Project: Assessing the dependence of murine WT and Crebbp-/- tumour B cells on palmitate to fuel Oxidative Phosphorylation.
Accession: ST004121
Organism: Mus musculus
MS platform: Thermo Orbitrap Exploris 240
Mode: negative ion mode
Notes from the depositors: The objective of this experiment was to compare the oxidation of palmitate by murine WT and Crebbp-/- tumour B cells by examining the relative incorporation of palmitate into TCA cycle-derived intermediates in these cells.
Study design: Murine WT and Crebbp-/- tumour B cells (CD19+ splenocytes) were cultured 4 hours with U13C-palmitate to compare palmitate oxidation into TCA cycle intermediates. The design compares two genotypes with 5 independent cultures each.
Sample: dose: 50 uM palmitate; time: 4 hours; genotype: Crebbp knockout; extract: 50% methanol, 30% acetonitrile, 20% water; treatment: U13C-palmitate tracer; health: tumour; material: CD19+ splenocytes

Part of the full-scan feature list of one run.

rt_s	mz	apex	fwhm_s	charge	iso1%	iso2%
766	81.046	5.5e5	47	-	-	-
768	239.140	2.1e5	324	-	-	-
773	165.058	7.2e4	11	-	-	-
776	234.926	3.9e4	125	-	-	-
779	195.906	5.6e5	4	-	-	-
779	272.883	3.9e5	4	-	-	-
779	192.911	1.5e5	4	-	-	-
779	273.883	8.6e4	9	-	-	-
779	196.903	8.3e4	7	-	-	-
783	264.037	4.2e4	15	-	-	-
785	191.020	5.1e5	70	-	-	-
788	193.026	3.0e5	12	-	-	-
788	165.058	8.5e4	10	-	-	-
789	345.009	5.7e4	184	-	-	-
792	195.906	5.1e5	4	-	-	-
792	272.883	2.6e5	4	-	-	-
792	192.911	1.5e5	4	-	-	-
792	196.903	6.6e4	8	-	-	-
793	165.058	7.6e4	4	-	-	-
797	162.960	6.2e4	12	-	-	-
799	91.022	5.1e5	42	-	-	-
803	117.929	2.3e5	4	-	-	-
803	114.934	1.1e5	4	-	-	-
805	193.026	2.6e5	59	-	-	-
807	268.071	6.5e4	190	-	-	-
807	266.038	4.7e4	171	-	-	-
809	74.994	9.7e4	259	-	-	-
811	73.030	4.5e5	8	-	-	-
813	165.058	8.3e4	11	-	-	-
813	238.128	5.6e4	249	-	-	-
813	355.098	4.4e4	178	-	-	-
814	195.906	4.6e5	6	-	-	-
814	272.883	3.5e5	5	-	-	-
814	192.911	1.7e5	6	-	-	-
814	273.883	7.0e4	8	-	-	-
814	196.903	5.5e4	9	-	-	-
816	240.022	5.2e4	195	-	-	-
819	81.046	4.9e5	9	-	-	-
820	165.058	8.3e4	9	-	-	-
823	130.061	4.3e4	225	-	-	-
824	91.022	4.6e5	15	-	-	-
825	73.030	4.5e5	37	-	-	-
825	195.906	3.6e5	4	-	-	-
825	117.929	2.4e5	4	-	-	-
825	272.883	2.3e5	4	-	-	-
825	192.911	1.2e5	4	-	-	-
825	114.934	1.0e5	4	-	-	-
825	273.883	5.0e4	8	-	-	-
826	377.142	7.9e4	237	-	-	-
827	165.058	8.0e4	14	-	-	-
829	328.925	1.2e5	101	-	-	-
830	192.911	9.7e4	4	-	-	-
836	250.948	1.5e5	104	-	-	-
838	195.906	5.0e5	4	-	-	-
838	272.883	3.8e5	4	-	-	-
838	192.911	1.4e5	4	-	-	-
838	196.903	6.4e4	7	-	-	-
838	114.934	6.0e4	5	-	-	-
840	154.960	4.0e4	99	-	-	-
841	206.047	2.1e5	249	1	7	-
843	580.258	6.6e4	252	-	-	-
843	406.902	6.5e4	75	-	-	-
844	305.994	6.1e4	132	-	-	-
847	94.993	2.8e5	86	-	-	-
848	386.182	3.7e4	212	-	-	-
849	90.971	3.3e5	280	-	-	-
850	162.960	8.5e4	20	-	-	-
850	165.058	7.4e4	22	-	-	-
852	81.046	4.8e5	11	-	-	-
854	269.103	3.8e4	279	-	-	-
856	172.970	1.1e5	107	-	-	-
858	250.037	8.4e4	233	-	-	-
859	162.960	1.0e5	7	-	-	-
859	314.886	4.9e4	93	-	-	-
860	81.046	4.7e5	21	-	-	-
864	117.929	4.9e5	4	-	-	-
864	123.946	4.9e5	6	-	-	-
864	195.906	4.5e5	10	-	-	-
864	272.883	2.4e5	9	-	-	-
864	114.934	1.8e5	4	-	-	-
864	105.936	1.4e5	7	-	-	-
864	192.911	1.3e5	9	-	-	-
864	118.927	9.0e4	6	-	-	-
864	143.916	6.5e4	6	-	-	-
864	118.918	5.1e4	13	-	-	-
866	91.022	5.6e5	33	-	-	-
866	162.960	9.9e4	7	-	-	-
867	216.854	5.6e5	7	-	-	-
867	294.831	2.1e5	7	-	-	-
867	217.854	1.3e5	4	-	-	-
867	212.879	6.9e4	7	-	-	-
867	196.903	6.5e4	9	-	-	-
870	94.993	3.1e5	19	-	-	-
871	162.960	1.3e5	6	-	-	-
873	254.919	1.0e5	98	-	-	-
874	96.970	6.8e5	11	-	-	-
875	73.030	4.5e5	29	-	-	-
875	354.878	3.7e4	60	-	-	-
876	140.966	5.1e4	192	-	-	-
877	156.943	1.4e5	137	-	-	-
